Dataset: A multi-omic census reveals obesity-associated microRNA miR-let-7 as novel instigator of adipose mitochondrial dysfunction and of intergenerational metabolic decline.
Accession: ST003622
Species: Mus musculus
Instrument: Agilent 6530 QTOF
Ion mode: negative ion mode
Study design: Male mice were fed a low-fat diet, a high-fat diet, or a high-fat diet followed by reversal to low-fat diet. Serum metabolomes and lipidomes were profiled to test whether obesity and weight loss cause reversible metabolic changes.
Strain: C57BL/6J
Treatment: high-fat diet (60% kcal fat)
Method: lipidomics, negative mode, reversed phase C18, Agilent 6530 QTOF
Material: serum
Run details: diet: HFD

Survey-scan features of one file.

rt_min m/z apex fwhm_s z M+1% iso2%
12.32 155.029 2.0e3 17 - - -
12.32 1031.006 1.3e3 25 - - -
12.32 373.200 1.2e3 23 - - -
12.32 340.126 1.2e3 5 - - -
12.32 415.306 1.2e3 9 - - -
12.32 241.098 1.1e3 4 - - -
12.32 1060.998 1.1e3 33 - - -
12.32 363.252 1.1e3 8 - - -
12.33 179.060 1.3e3 7 - - -
12.33 203.104 1.2e3 5 - - -
12.33 726.973 1.1e3 4 - - -
12.34 240.097 2.1e3 3 - - -
12.34 554.009 1.8e3 58 - - -
12.34 225.021 1.6e3 3 - - -
12.34 422.995 1.4e3 71 - - -
12.34 219.006 1.3e3 5 - - -
12.35 717.038 1.6e3 15 - - -
12.35 308.004 1.5e3 5 - - -
12.35 921.026 1.4e3 75 - - -
12.35 977.006 1.1e3 6 - - -
12.36 486.990 1.1e3 22 - - -
12.36 319.232 1.6e3 63 - - -
12.36 629.019 1.3e3 36 - - -
12.36 212.098 1.1e3 4 - - -
12.37 195.085 1.3e3 7 - - -
12.38 531.005 1.6e3 7 - - -
12.38 711.022 1.3e3 8 - - -
12.39 341.113 1.7e3 7 - - -
12.39 529.017 1.6e3 3 - - -
12.39 857.011 1.2e3 15 - - -
12.39 203.101 1.1e3 3 - - -
12.40 288.016 3.2e3 3 - - -
12.40 219.009 1.2e3 6 - - -
12.40 745.021 1.3e3 3 - - -
12.40 217.163 1.2e3 3 - - -
12.40 170.009 1.2e3 23 - - -
12.41 113.073 2.7e3 8 - - -
12.41 529.010 1.8e3 7 - - -
12.41 303.000 1.2e3 18 - - -
12.41 421.154 1.1e3 2 - - -
12.42 101.018 1.6e3 4 - - -
12.42 375.178 1.5e3 13 - - -
12.42 212.100 1.3e3 7 - - -
12.42 169.064 1.1e3 7 - - -
12.43 440.998 2.1e3 53 - - -
12.43 611.013 1.8e3 8 - - -
12.43 859.012 1.1e3 12 - - -
12.43 978.994 1.1e3 21 - - -
12.43 385.001 1.1e3 30 - - -
12.43 739.013 1.1e3 76 - - -
12.44 522.999 1.6e3 14 - - -
12.45 341.111 1.8e3 22 - - -
12.45 309.176 1.7e3 13 - - -
12.45 650.995 1.3e3 72 - - -
12.45 447.032 2.8e3 6 - - -
12.45 777.012 1.5e3 21 - - -
12.46 202.036 1.4e3 3 - - -
12.46 421.161 1.3e3 3 - - -
12.46 568.992 1.1e3 5 - - -
12.47 238.999 1.4e3 7 - - -
12.47 895.012 1.3e3 14 - - -
12.47 704.006 1.1e3 32 - - -
12.48 181.067 1.4e3 7 - - -
12.48 160.061 1.2e3 7 - - -
12.48 538.023 1.1e3 6 - - -
12.49 101.019 1.8e3 6 - - -
12.49 769.003 1.4e3 29 - - -
12.49 382.136 1.3e3 32 - - -
12.49 775.006 1.2e3 9 - - -
12.50 271.086 1.4e3 14 - - -
12.50 299.147 1.3e3 8 - - -
12.51 159.077 2.8e3 13 - - -
12.51 100.999 2.4e3 10 - - -
12.51 240.100 2.1e3 4 - - -
12.51 531.008 1.7e3 10 - - -
12.51 449.013 1.5e3 14 - - -
12.51 875.012 1.1e3 63 - - -
12.52 179.059 1.7e3 29 - - -
12.53 311.169 1.7e3 21 - - -
12.53 337.232 1.3e3 16 - - -
12.53 363.139 1.2e3 29 - - -
12.54 209.006 1.9e3 81 - - -
12.54 309.173 1.6e3 13 - - -
12.54 467.006 1.2e3 39 - - -
12.55 381.166 1.3e3 4 - - -
12.55 383.010 1.1e3 11 - - -
12.55 635.034 2.1e3 65 - - -
12.55 301.013 1.2e3 5 - - -
12.55 189.088 1.1e3 37 - - -
12.56 1037.016 2.4e3 84 - - -
12.56 142.118 1.2e3 7 - - -
12.56 978.999 1.2e3 6 - - -
12.56 456.024 1.1e3 16 - - -
12.56 421.165 1.1e3 5 - - -
12.57 241.095 1.2e3 7 - - -
12.58 155.029 1.6e3 13 - - -
12.58 221.001 1.5e3 23 - - -
12.58 353.206 1.3e3 3 - - -
12.58 238.998 1.3e3 7 - - -
12.58 1012.987 1.2e3 41 - - -
